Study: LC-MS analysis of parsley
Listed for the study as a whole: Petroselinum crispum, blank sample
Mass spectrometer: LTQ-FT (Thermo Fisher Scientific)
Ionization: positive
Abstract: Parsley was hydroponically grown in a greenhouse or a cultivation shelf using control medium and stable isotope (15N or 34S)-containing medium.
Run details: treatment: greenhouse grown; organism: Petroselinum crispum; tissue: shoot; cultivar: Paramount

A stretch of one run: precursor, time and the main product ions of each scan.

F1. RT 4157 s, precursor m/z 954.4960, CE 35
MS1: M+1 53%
672.4145 9
704.5132 14
775.3357 8
792.4850 21
793.3596 100
817.5525 3
901.3207 5
919.4501 6
937.3200 4

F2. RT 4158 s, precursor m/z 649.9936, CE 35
191.2428 11
234.1762 10
271.1196 44
275.9470 12
333.3344 11
336.3295 8
337.2174 13
362.9579 17
364.8530 8
379.3561 16
388.4771 14
404.1677 17
406.0718 9
409.4149 8
415.1909 8
432.8682 13
445.1766 14
457.5005 9
459.0847 13
463.9649 15
476.0800 8
495.5604 17
518.3430 9
519.9869 14
525.3853 9
561.1994 20
565.5233 19
575.3204 21
590.0523 43
593.3505 20
609.1752 12
614.8928 15
616.7969 15
631.2547 100
632.4307 22
633.4142 28

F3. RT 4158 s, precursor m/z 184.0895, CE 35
96.0765 4
105.9141 3
124.0807 6
138.0337 6
142.1155 5
142.8650 9
148.0815 40
155.9880 6
165.9911 100

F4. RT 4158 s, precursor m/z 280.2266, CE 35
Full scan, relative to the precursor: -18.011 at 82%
121.9145 3
150.1515 6
153.9755 4
163.0096 4
186.0695 4
194.0166 8
197.9857 8
207.0743 4
208.0393 4
234.1206 5
235.9945 18
237.1409 3
249.0071 12
249.8684 7
252.0508 6
262.0819 100
264.1065 8
265.0174 36

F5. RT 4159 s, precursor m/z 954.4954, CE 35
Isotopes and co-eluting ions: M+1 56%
672.3226 6
703.6296 4
704.5411 9
775.2996 7
792.4471 21
793.2769 100
817.4252 4
901.3898 5
919.5433 5

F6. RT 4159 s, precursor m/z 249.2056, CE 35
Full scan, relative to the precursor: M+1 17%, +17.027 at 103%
100.9765 6
114.8538 25
116.8911 11
173.0046 100
174.9030 6
188.9068 3
191.0149 3
231.1630 20

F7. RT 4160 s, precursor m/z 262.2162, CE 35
203.0873 100
244.1620 6

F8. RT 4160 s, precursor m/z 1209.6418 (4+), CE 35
410.4080 9
759.4774 6
926.2388 6
931.1199 9
989.6124 4
1029.3188 7
1047.2174 13
1163.3260 4
1168.4382 11
1191.3274 4
1192.6934 4
1261.5605 7
1262.4346 12
1355.6777 14
1387.3529 9
1396.4897 9
1397.7655 7
1427.3838 6
1464.7000 5
1470.0530 29
1476.1820 100
1476.9994 9
1627.1648 4
1774.7098 8
1775.4003 4
1907.0886 6
1920.9164 23

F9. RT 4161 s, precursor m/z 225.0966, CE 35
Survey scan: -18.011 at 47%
105.0667 6
109.0780 5
138.9554 3
147.0361 5
148.9813 3
151.0732 4
165.0912 11
179.0382 12
181.0945 12
183.9212 30
189.1600 15
195.0343 52
197.1335 8
206.9985 100
209.0494 34
211.0269 4

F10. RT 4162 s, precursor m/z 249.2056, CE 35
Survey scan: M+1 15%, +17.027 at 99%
114.9348 29
116.9637 9
172.9178 100
174.8931 7
189.1646 4
231.0003 21

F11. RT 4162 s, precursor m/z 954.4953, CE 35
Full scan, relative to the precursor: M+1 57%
671.4647 3
672.5557 3
673.4177 3
705.3257 11
776.3766 10
792.6320 7
793.4516 23
794.3810 100
818.4566 4
902.2916 7
920.3217 5
938.4005 3

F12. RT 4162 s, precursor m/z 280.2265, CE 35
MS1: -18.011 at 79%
111.1148 3
147.0423 4
165.0717 5
182.1944 7
194.1617 10
203.1970 54
204.7705 5
205.9569 3
208.1824 10
220.0631 5
221.1530 9
222.1791 15
224.1973 5
226.2288 3
234.1333 10
235.8242 23
238.2076 14
244.2802 5
249.2502 11
250.3104 5
252.1008 20
262.1390 100
264.2008 5
265.1121 43

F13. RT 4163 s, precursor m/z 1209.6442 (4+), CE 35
410.2341 14
558.4920 5
596.3892 4
645.4701 5
704.3391 7
866.3802 6
953.5741 4
1036.5793 3
1055.3881 3
1102.8979 4
1123.5625 14
1155.7014 4
1163.3984 20
1236.4590 4
1255.3806 8
1261.4869 28
1348.5663 3
1355.6693 10
1393.0591 32
1399.8408 6
1421.0848 7
1433.9424 4
1446.7511 4
1448.5348 3
1470.1476 27
1475.9741 100
1478.4222 4
1479.9729 11
1480.9138 7
1610.7598 4
1614.4596 9
1642.6346 10
1714.9055 5
1817.6766 13

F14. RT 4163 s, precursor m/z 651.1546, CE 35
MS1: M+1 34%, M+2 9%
271.0811 100
433.0785 6
519.1749 67
565.0638 5

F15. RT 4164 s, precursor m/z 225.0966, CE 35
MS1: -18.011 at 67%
105.0382 8
123.0285 3
137.0414 3
147.1093 6
160.9363 3
163.0081 3
165.0081 10
168.8985 5
179.1198 15
181.0782 31
182.8988 16
183.9699 23
189.0380 17
195.1298 56
197.1558 9
206.9351 100
208.0703 16
209.0392 35
210.9893 6

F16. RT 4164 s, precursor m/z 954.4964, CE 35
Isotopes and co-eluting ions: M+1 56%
673.3897 4
704.7247 5
705.4680 8
776.4472 10
792.2327 6
793.4022 26
794.3796 100
818.5396 4
902.4312 5
920.3544 6

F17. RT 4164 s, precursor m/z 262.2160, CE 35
203.1390 100
244.1415 6

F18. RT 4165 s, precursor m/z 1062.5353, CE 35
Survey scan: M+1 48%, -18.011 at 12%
889.3345 3
1026.7134 5
1027.4150 53
1045.3055 100

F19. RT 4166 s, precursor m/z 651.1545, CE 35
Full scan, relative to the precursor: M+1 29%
271.0328 100
433.0760 5
519.1777 65
565.2313 5

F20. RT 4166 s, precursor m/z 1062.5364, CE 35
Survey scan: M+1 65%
607.5021 3
649.2151 6
754.3451 5
864.5719 4
901.4774 4
916.3103 3
999.7332 4
1027.4341 69
1045.2600 100

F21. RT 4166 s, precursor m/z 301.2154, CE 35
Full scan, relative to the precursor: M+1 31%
133.0903 5
151.0204 18
173.0270 8
175.1793 89
265.2326 7
283.1775 17
286.0582 100
287.1655 9

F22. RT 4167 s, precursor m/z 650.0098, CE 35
198.8031 7
271.1463 73
272.2409 21
303.1425 20
307.8371 14
327.2344 7
370.2350 6
375.3928 7
378.0752 17
424.0991 5
428.2334 13
435.2767 16
441.2324 6
443.3163 12
445.0961 8
463.0689 8
474.4238 9
487.2278 8
492.1100 12
497.3340 5
509.6547 8
533.1923 20
541.2284 7
547.5373 7
549.2515 9
569.2505 13
587.7584 5
599.3252 5
603.2682 19
604.2383 7
605.7288 7
613.2341 12
615.2696 28
622.8678 6
631.3000 100
632.1679 34

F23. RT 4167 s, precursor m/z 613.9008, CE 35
231.1516 10
235.0984 13
251.9263 17
267.2604 10
289.1705 17
309.0433 31
311.2873 22
323.1008 31
324.1762 14
326.8445 12
350.8326 11
352.1918 15
365.1763 18
369.1946 18
385.2964 13
395.2661 10
397.4124 18
413.3813 20
424.7993 19
435.4963 16
439.4016 9
453.3450 13
483.4418 14
485.5436 20
502.1470 23
525.3405 9
553.0428 12
554.2620 9
567.1697 9
577.9795 42
578.6235 13
579.6130 11
581.3051 25
585.3203 14
595.2136 100
596.4258 15

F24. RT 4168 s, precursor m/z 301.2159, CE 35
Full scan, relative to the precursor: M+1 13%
118.9786 4
133.0831 6
151.0977 20
173.1205 9
175.1540 100
255.2066 3
265.2706 8
283.1792 21
286.1100 100
287.1385 14

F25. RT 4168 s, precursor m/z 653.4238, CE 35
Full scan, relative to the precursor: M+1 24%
271.1080 100
272.0676 62
273.1331 56
313.2546 3
317.3841 9
404.3145 4
420.6876 4
425.2020 6
435.0741 14
441.3007 32
459.2673 20
469.1947 6
477.2380 9
482.3727 3
485.1688 3
507.2197 4
519.3394 22
520.1799 31
521.1853 81
542.1755 8
566.7863 6
567.4528 9
587.1950 3
593.4993 7
599.2787 6
617.1122 22
635.1313 60

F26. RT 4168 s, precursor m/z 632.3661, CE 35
352.3045 3
417.3716 22
433.2112 3
435.3301 95
501.3131 5
579.3745 100
597.1255 8
614.2935 12
615.6625 3

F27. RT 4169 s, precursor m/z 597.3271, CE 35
238.9138 6
239.8395 12
301.0439 10
307.1260 13
327.2203 12
333.1063 17
335.1647 11
339.6715 6
344.1122 9
361.0249 14
387.3145 8
407.4091 17
417.6663 14
423.3294 6
425.3926 10
433.0375 100
435.3958 17
437.2299 6
438.1940 9
442.2310 14
449.2286 8
465.3682 11
483.4741 23
506.4733 7
507.7894 8
515.5836 12
516.1874 20
516.8620 6
523.3549 9
537.5023 16
543.9473 11
550.6274 11
553.1834 36
561.3330 25
565.6001 15
579.2252 100

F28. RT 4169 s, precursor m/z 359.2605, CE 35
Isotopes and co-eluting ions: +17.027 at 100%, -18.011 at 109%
121.1452 5
124.1382 3
150.9757 4
213.0992 6
219.2231 5
254.0697 3
264.2429 5
267.1609 4
269.0268 4
271.1362 9
275.0971 5
284.9634 4
297.1399 8
300.1199 3
313.1143 16
313.9840 6
315.3941 5
323.1837 10
324.3108 4
325.2669 7
331.8455 5
341.1761 100
342.0949 7

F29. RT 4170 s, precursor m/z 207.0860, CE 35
68.9522 5
83.0762 3
89.0036 13
110.9993 6
128.9694 24
133.0138 25
144.9941 17
146.9727 35
151.0437 59
176.0381 7
177.0103 7
179.1041 3
188.9889 100
192.2031 3

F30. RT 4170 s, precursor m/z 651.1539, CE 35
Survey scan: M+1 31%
271.1100 100
272.1147 94
434.1817 5
475.1230 3
476.0815 5
519.2629 24
520.2303 77
566.2314 4
